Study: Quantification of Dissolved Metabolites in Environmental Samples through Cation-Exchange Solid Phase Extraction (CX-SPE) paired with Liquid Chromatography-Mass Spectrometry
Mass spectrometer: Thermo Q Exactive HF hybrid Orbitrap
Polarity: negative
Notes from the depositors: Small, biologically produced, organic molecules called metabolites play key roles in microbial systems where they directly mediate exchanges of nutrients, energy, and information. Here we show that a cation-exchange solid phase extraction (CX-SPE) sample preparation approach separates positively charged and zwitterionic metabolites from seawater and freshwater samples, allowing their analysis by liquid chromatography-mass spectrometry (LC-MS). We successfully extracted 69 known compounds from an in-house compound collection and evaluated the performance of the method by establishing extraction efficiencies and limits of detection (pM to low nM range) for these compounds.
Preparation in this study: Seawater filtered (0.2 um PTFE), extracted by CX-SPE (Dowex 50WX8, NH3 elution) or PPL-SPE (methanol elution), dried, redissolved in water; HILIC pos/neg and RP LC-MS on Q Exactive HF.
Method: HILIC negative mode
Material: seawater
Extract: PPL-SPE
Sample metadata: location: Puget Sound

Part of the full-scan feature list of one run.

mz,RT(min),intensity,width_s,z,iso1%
234.922,11.10,9.2e4,90,-,-
61.017,11.12,1.7e5,7,-,-
233.924,11.12,1.2e5,90,-,-
212.877,11.12,5.1e4,18,-,-
377.983,11.12,5.0e4,121,-,-
155.946,11.18,2.2e5,52,1,17
310.902,11.18,1.5e5,50,-,-
127.039,11.18,5.7e4,21,-,-
156.943,11.20,1.5e5,50,-,-
61.115,11.20,1.4e5,13,-,-
211.278,11.20,5.2e4,13,-,-
138.019,11.22,1.5e5,126,-,-
194.940,11.22,1.3e5,61,-,-
243.100,11.22,6.3e4,21,-,-
180.077,11.22,4.4e4,20,-,-
174.954,11.23,3.3e5,54,-,-
80.011,11.23,2.5e5,288,-,-
139.006,11.23,1.7e5,18,-,-
61.003,11.25,7.0e4,15,-,-
77.968,11.26,3.1e5,95,-,-
114.935,11.26,1.5e5,31,-,-
322.887,11.26,5.1e4,40,-,-
231.051,11.26,4.4e4,49,-,-
66.009,11.28,3.0e5,4,-,-
124.051,11.28,2.7e5,33,-,-
138.066,11.28,1.9e5,29,-,-
97.040,11.28,1.8e5,22,-,-
108.019,11.28,1.8e5,5,-,-
202.073,11.28,1.4e5,12,-,-
292.892,11.28,1.3e5,53,-,-
134.071,11.28,1.2e5,8,-,-
69.008,11.28,1.1e5,8,-,-
199.073,11.28,6.6e4,15,-,-
230.105,11.28,6.6e4,12,-,-
115.029,11.28,6.3e4,24,-,-
135.030,11.28,6.1e4,6,-,-
139.937,11.28,5.9e4,17,-,-
125.899,11.28,5.4e4,19,-,-
226.073,11.28,4.6e4,13,-,-
84.044,11.28,4.4e4,49,-,-
90.009,11.30,1.6e5,9,-,-
94.029,11.30,1.1e5,17,-,-
210.078,11.30,8.7e4,6,-,-
191.093,11.30,7.7e4,30,-,-
174.078,11.30,7.3e4,6,-,-
158.072,11.30,6.8e4,12,-,-
213.040,11.30,5.2e4,18,-,-
255.100,11.30,4.9e4,26,-,-
139.006,11.31,1.4e5,11,-,-
160.051,11.31,1.2e5,16,-,-
224.094,11.31,5.3e4,59,-,-
226.109,11.31,4.9e4,25,-,-
129.055,11.35,8.8e4,41,-,-
94.997,11.35,4.9e4,24,-,-
227.062,11.36,4.4e4,12,-,-
297.153,11.36,4.2e4,20,-,-
61.027,11.38,9.2e4,19,-,-
267.073,11.38,7.2e4,46,-,-
211.024,11.38,4.5e4,23,-,-
143.107,11.39,1.1e5,10,-,-
146.024,11.39,5.9e4,13,-,-
124.001,11.41,4.3e4,24,-,-
211.912,11.45,7.6e4,15,-,-
212.236,11.45,4.8e4,27,-,-
61.027,11.46,6.1e4,13,-,-
237.089,11.46,5.3e4,34,-,-
395.005,11.49,4.4e4,12,-,-
373.023,11.51,9.3e4,19,-,-
235.121,11.51,4.8e4,63,-,-
212.016,11.56,7.0e4,17,-,-
171.029,11.56,6.7e4,20,-,-
79.029,11.56,5.9e4,18,-,-
149.054,11.56,4.8e4,8,-,-
94.992,11.57,6.0e4,28,-,-
199.025,11.57,5.1e4,11,-,-
212.019,11.59,6.0e4,7,-,-
116.927,11.61,2.6e5,10,-,-
111.008,11.62,6.1e4,16,-,-
61.115,11.64,1.5e5,4,-,-
212.133,11.64,6.1e4,29,-,-
212.876,11.64,5.4e4,67,-,-
114.019,11.67,1.1e5,9,-,-
125.899,11.69,6.0e4,25,-,-
127.980,11.69,4.9e4,13,-,-
211.025,11.72,6.4e4,16,-,-
61.017,11.74,8.4e4,5,-,-
143.034,11.74,6.6e4,13,-,-
101.060,11.75,1.4e5,166,-,-
61.115,11.75,1.4e5,8,-,-
124.051,11.77,2.0e5,25,-,-
61.027,11.77,8.0e4,24,-,-
99.044,11.77,7.5e4,9,-,-
76.003,11.77,4.7e4,12,-,-
114.935,11.80,1.0e5,7,-,-
155.035,11.80,6.4e4,9,-,-
114.019,11.82,9.8e4,6,-,-
346.872,11.84,6.7e4,5,-,-
560.876,11.84,4.8e4,9,-,-
175.062,11.90,2.8e5,24,-,-
141.000,11.90,1.6e5,114,-,-
283.629,11.90,6.7e4,292,-,-
199.073,11.90,5.9e4,31,-,-
148.062,11.90,4.8e4,15,-,-
226.073,11.90,4.7e4,24,-,-
230.068,11.90,4.4e4,16,-,-
232.084,11.90,4.4e4,17,-,-
93.033,11.92,1.8e5,301,-,-
139.006,11.92,1.3e5,29,-,-
61.115,11.92,1.2e5,8,-,-
91.021,11.92,1.1e5,274,-,-
283.638,11.92,9.6e4,291,-,-
183.029,11.92,6.2e4,18,-,-
242.176,11.92,5.7e4,30,-,-
211.278,11.92,5.6e4,64,-,-
164.035,11.92,5.0e4,42,-,-
115.075,11.95,1.2e5,159,-,-
212.017,11.95,7.4e4,56,-,-
90.009,11.98,2.8e5,11,-,-
61.017,11.98,1.5e5,9,-,-
94.004,11.98,7.4e4,19,-,-
162.078,11.98,7.3e4,39,-,-
158.072,11.98,6.9e4,49,-,-
107.037,11.98,6.8e4,12,-,-
242.105,11.98,6.5e4,6,-,-
119.946,11.98,6.0e4,60,-,-
151.062,11.98,5.0e4,34,-,-
215.093,11.98,4.3e4,24,-,-
200.057,12.00,6.2e4,69,-,-
124.051,12.01,2.5e5,24,-,-
121.040,12.01,1.6e5,47,-,-
210.078,12.01,1.2e5,11,-,-
139.006,12.01,1.2e5,6,-,-
196.062,12.01,8.9e4,10,-,-
98.035,12.01,8.0e4,14,-,-
150.030,12.01,7.8e4,40,-,-
158.035,12.01,6.1e4,27,-,-
211.074,12.01,6.0e4,5,-,-
117.045,12.01,5.9e4,16,-,-
174.961,12.01,5.8e4,43,-,-
228.051,12.01,5.0e4,33,-,-
229.084,12.01,4.8e4,29,-,-
224.094,12.01,4.7e4,49,-,-
115.014,12.01,4.5e4,23,-,-
241.084,12.01,4.4e4,12,-,-
108.019,12.03,1.7e5,16,-,-
114.019,12.03,1.4e5,111,-,-
114.935,12.03,1.0e5,20,-,-
61.017,12.04,2.7e5,6,-,-
171.029,12.04,6.6e4,9,-,-
212.236,12.04,5.0e4,26,-,-
61.004,12.04,4.9e4,26,-,-
61.027,12.08,7.2e4,13,-,-
61.036,12.09,7.1e4,65,-,-
158.016,12.09,4.8e4,55,-,-
246.930,12.09,4.3e4,23,-,-
212.131,12.11,6.9e4,21,-,-
132.029,12.11,5.9e4,11,-,-
180.077,12.11,5.0e4,34,-,-
79.029,12.11,4.6e4,42,-,-
93.045,12.11,4.6e4,24,-,-
281.249,12.13,6.2e4,30,-,-
339.200,12.13,4.9e4,31,-,-
288.909,12.14,6.8e4,44,-,-
92.927,12.14,4.4e4,28,-,-
127.039,12.14,4.2e4,50,-,-
156.943,12.16,1.1e5,56,-,-
168.030,12.17,4.4e4,14,-,-
157.011,12.19,5.7e4,37,-,-
61.001,12.21,3.1e5,13,-,-
286.912,12.21,1.6e5,37,-,-
61.115,12.21,1.3e5,8,-,-
194.940,12.21,1.3e5,37,-,-
233.924,12.21,1.0e5,38,-,-
341.109,12.21,1.0e5,42,-,-
76.987,12.21,6.7e4,17,-,-
242.105,12.21,5.2e4,17,-,-
176.057,12.21,4.7e4,35,-,-
126.030,12.21,4.5e4,32,-,-
215.074,12.22,3.2e5,699,-,-
234.921,12.22,6.2e4,40,-,-
348.870,12.22,5.5e4,71,-,-
116.034,12.22,4.6e4,29,-,-
181.014,12.24,2.4e5,15,-,-
61.027,12.24,5.2e4,9,-,-
313.931,12.24,5.1e4,52,-,-
137.024,12.24,4.4e4,30,-,-
139.006,12.25,1.4e5,16,-,-
189.040,12.25,9.1e4,39,-,-
182.046,12.25,6.2e4,24,-,-
266.116,12.25,4.6e4,8,-,-
141.030,12.25,4.4e4,23,-,-
114.935,12.27,9.4e4,6,-,-
215.010,12.27,7.4e4,24,-,-
310.902,12.27,7.3e4,33,-,-
292.892,12.29,7.1e4,40,-,-
78.973,12.29,4.4e4,22,-,-
66.009,12.32,2.8e5,6,-,-
155.946,12.32,1.7e5,64,-,-
116.024,12.32,1.4e5,6,-,-
61.017,12.32,1.3e5,8,-,-
111.019,12.32,1.2e5,35,-,-
184.062,12.32,1.1e5,16,-,-
133.059,12.32,9.5e4,20,-,-
158.046,12.32,8.4e4,13,-,-
187.024,12.32,7.4e4,13,-,-
204.089,12.32,6.8e4,14,-,-
76.003,12.32,5.8e4,23,-,-
202.073,12.34,1.5e5,11,-,-
190.073,12.34,1.3e5,12,-,-
152.046,12.34,9.4e4,13,-,-
156.056,12.34,8.0e4,12,-,-
119.060,12.34,8.0e4,10,-,-
243.100,12.34,5.5e4,23,-,-
225.041,12.34,4.6e4,18,-,-
300.904,12.34,4.6e4,56,-,-
125.071,12.34,4.4e4,11,-,-
159.029,12.35,1.7e5,20,-,-
194.905,12.35,1.6e5,29,-,-
114.935,12.35,1.0e5,4,-,-
61.027,12.35,7.2e4,22,-,-
217.035,12.35,5.4e4,20,-,-
113.023,12.35,4.8e4,48,-,-
136.936,12.35,4.7e4,72,-,-
146.965,12.37,1.3e5,81,-,-
155.034,12.37,1.0e5,14,-,-
212.132,12.37,6.5e4,18,-,-
234.932,12.37,5.1e4,57,-,-
322.886,12.40,5.8e4,43,-,-
141.018,12.42,4.5e4,14,-,-
132.019,12.43,4.6e4,51,-,-
128.034,12.45,6.7e4,55,-,-
114.935,12.48,8.3e4,8,-,-
188.939,12.50,2.3e5,194,-,-
139.006,12.50,1.2e5,13,-,-
169.014,12.50,5.0e4,7,-,-
125.023,12.52,2.1e5,10,-,-
111.044,12.52,6.2e4,17,-,-
61.115,12.57,1.3e5,25,-,-
144.975,12.58,1.1e5,201,-,-
139.975,12.58,4.8e4,95,-,-
122.035,12.60,2.5e5,16,-,-
211.911,12.60,7.7e4,6,-,-
199.073,12.60,5.2e4,7,-,-
232.084,12.60,4.9e4,10,-,-
126.019,12.60,4.3e4,12,-,-
177.040,12.61,7.8e4,28,-,-
416.145,12.65,3.2e5,11,-,-
391.123,12.65,1.7e5,12,-,-
397.113,12.65,9.9e4,11,-,-
481.096,12.65,7.3e4,9,-,-
388.123,12.65,6.3e4,13,-,-
162.030,12.65,4.3e4,57,-,-
114.935,12.66,1.0e5,12,-,-
375.132,12.68,3.2e5,12,-,-
73.028,12.70,2.2e5,33,-,-
415.142,12.70,6.1e4,8,-,-
125.899,12.70,6.1e4,51,-,-
374.128,12.70,5.0e4,10,-,-
99.008,12.70,4.8e4,19,-,-
102.026,12.71,1.2e5,9,-,-
129.018,12.71,6.6e4,15,-,-
399.155,12.71,5.4e4,10,-,-
143.026,12.71,5.3e4,9,-,-
122.035,12.73,2.6e5,8,-,-
124.051,12.73,1.9e5,17,-,-
120.037,12.73,1.2e5,10,-,-
192.997,12.73,9.0e4,8,-,-
175.024,12.73,7.4e4,37,-,-
149.054,12.73,4.5e4,70,-,-
212.132,12.74,6.8e4,47,-,-
170.009,12.74,6.7e4,8,-,-
221.009,12.74,4.4e4,11,-,-
232.990,12.74,4.3e4,8,-,-
114.935,12.76,9.4e4,6,-,-
162.030,12.76,5.5e4,4,-,-
224.094,12.76,4.7e4,22,-,-
139.006,12.81,1.2e5,18,-,-
203.093,12.81,8.0e4,15,-,-
166.014,12.81,4.3e4,38,-,-
114.935,12.82,8.8e4,4,-,-
151.062,12.86,5.5e4,18,-,-
61.017,12.87,1.2e5,11,-,-
139.006,12.87,1.1e5,4,-,-
400.868,12.87,9.1e4,50,-,-
140.965,12.87,4.5e4,26,-,-
94.029,12.89,1.2e5,42,-,-
61.115,12.89,1.1e5,17,-,-
114.935,12.89,8.9e4,10,-,-
212.017,12.89,7.3e4,22,-,-
139.006,12.94,9.2e4,4,-,-
99.055,12.94,7.5e4,111,-,-
79.029,12.94,5.1e4,24,-,-
145.013,12.95,6.4e4,15,-,-
61.011,12.95,4.5e4,8,-,-
101.023,12.97,1.1e5,72,-,-
210.040,12.99,5.0e4,12,-,-
334.897,13.00,1.7e5,66,-,-
166.062,13.00,7.7e4,18,-,-
244.906,13.02,7.8e4,90,-,-
141.000,13.04,1.3e5,13,-,-
310.878,13.05,7.2e4,56,-,-
350.870,13.05,4.6e4,90,-,-
227.093,13.05,4.6e4,15,-,-
224.094,13.05,4.4e4,52,-,-
122.035,13.07,3.2e5,9,-,-
66.009,13.07,2.5e5,7,-,-
61.115,13.07,6.4e4,4,-,-
76.987,13.07,6.3e4,7,-,-
90.009,13.08,2.5e5,25,-,-
146.965,13.10,1.4e5,91,-,-
166.957,13.10,1.3e5,215,-,-
204.913,13.10,7.1e4,167,-,-
246.930,13.10,4.8e4,39,-,-
61.003,13.12,6.7e4,10,-,-
117.019,13.13,5.9e4,7,-,-
80.916,13.17,2.1e5,23,-,-
121.040,13.17,1.6e5,26,-,-
61.115,13.17,1.2e5,11,-,-
115.029,13.17,6.3e4,18,-,-
229.084,13.17,4.7e4,55,-,-
122.967,13.18,3.2e5,233,-,-
180.077,13.18,4.5e4,46,-,-
218.105,13.18,4.5e4,28,-,-
141.000,13.20,1.4e5,29,-,-
134.017,13.20,7.4e4,14,-,-
166.022,13.20,5.9e4,21,-,-
294.904,13.21,2.2e5,73,-,-
182.009,13.21,6.7e4,37,-,-
268.925,13.21,6.6e4,50,-,-
194.911,13.21,6.5e4,8,-,-
212.876,13.21,4.4e4,28,-,-
114.935,13.23,8.9e4,9,-,-
212.018,13.23,6.4e4,12,-,-
122.035,13.25,3.0e5,12,-,-
136.942,13.25,7.4e4,29,-,-
243.100,13.25,6.9e4,125,-,-
61.036,13.25,5.6e4,14,-,-
192.914,13.25,4.5e4,11,-,-
61.010,13.25,4.3e4,18,-,-
172.070,13.26,4.3e4,19,-,-
158.046,13.28,7.8e4,25,-,-
257.939,13.28,5.5e4,32,-,-
115.003,13.30,1.7e5,33,-,-
93.008,13.30,1.7e5,15,-,-
163.024,13.30,7.2e4,30,-,-
150.979,13.30,6.7e4,8,-,-
182.046,13.30,5.5e4,24,-,-
199.073,13.30,5.3e4,23,-,-
440.861,13.30,4.9e4,55,-,-
242.105,13.30,4.4e4,37,-,-
235.121,13.30,4.3e4,67,-,-
150.030,13.31,9.4e4,9,-,-
61.027,13.31,7.8e4,28,-,-
143.035,13.31,5.2e4,16,-,-
232.084,13.31,4.8e4,31,-,-
225.089,13.33,8.7e4,15,-,-
200.094,13.33,8.5e4,17,-,-
228.089,13.33,7.9e4,43,-,-
191.093,13.33,7.8e4,14,-,-
164.082,13.33,7.7e4,29,-,-
211.912,13.33,7.4e4,18,-,-
122.035,13.34,2.9e5,4,-,-
61.017,13.34,1.9e5,5,-,-
211.073,13.34,6.5e4,27,-,-
148.062,13.34,5.4e4,38,-,-
61.115,13.36,1.3e5,11,-,-
97.028,13.36,9.3e4,11,-,-
110.043,13.36,7.1e4,14,-,-
142.040,13.36,7.0e4,23,-,-
240.089,13.36,4.6e4,9,-,-
172.051,13.36,4.4e4,62,-,-
110.939,13.38,4.8e4,32,-,-
181.014,13.39,1.3e5,13,-,-
152.985,13.39,5.3e4,34,-,-
122.035,13.41,2.8e5,4,-,-
160.062,13.41,6.8e4,42,-,-
125.899,13.41,6.0e4,26,-,-
114.935,13.43,9.4e4,15,-,-
61.002,13.44,1.0e5,21,-,-
122.035,13.47,3.4e5,5,-,-
119.024,13.47,1.6e5,27,-,-
125.035,13.47,1.4e5,34,-,-
183.067,13.47,1.2e5,15,-,-
161.082,13.47,1.1e5,12,-,-
134.071,13.47,1.1e5,19,-,-
135.055,13.47,1.1e5,29,-,-
196.062,13.47,9.3e4,20,-,-
205.073,13.47,8.0e4,24,-,-
159.030,13.47,7.1e4,26,-,-
237.089,13.47,6.9e4,20,-,-
223.073,13.47,4.9e4,24,-,-
122.071,13.47,4.8e4,55,-,-
147.056,13.47,4.6e4,20,-,-
267.100,13.47,4.3e4,23,-,-
220.084,13.47,4.3e4,36,-,-
124.051,13.49,2.3e5,50,-,-
84.019,13.49,1.0e5,7,-,-
137.046,13.49,6.3e4,19,-,-
139.975,13.49,4.6e4,69,-,-
180.077,13.49,4.4e4,27,-,-
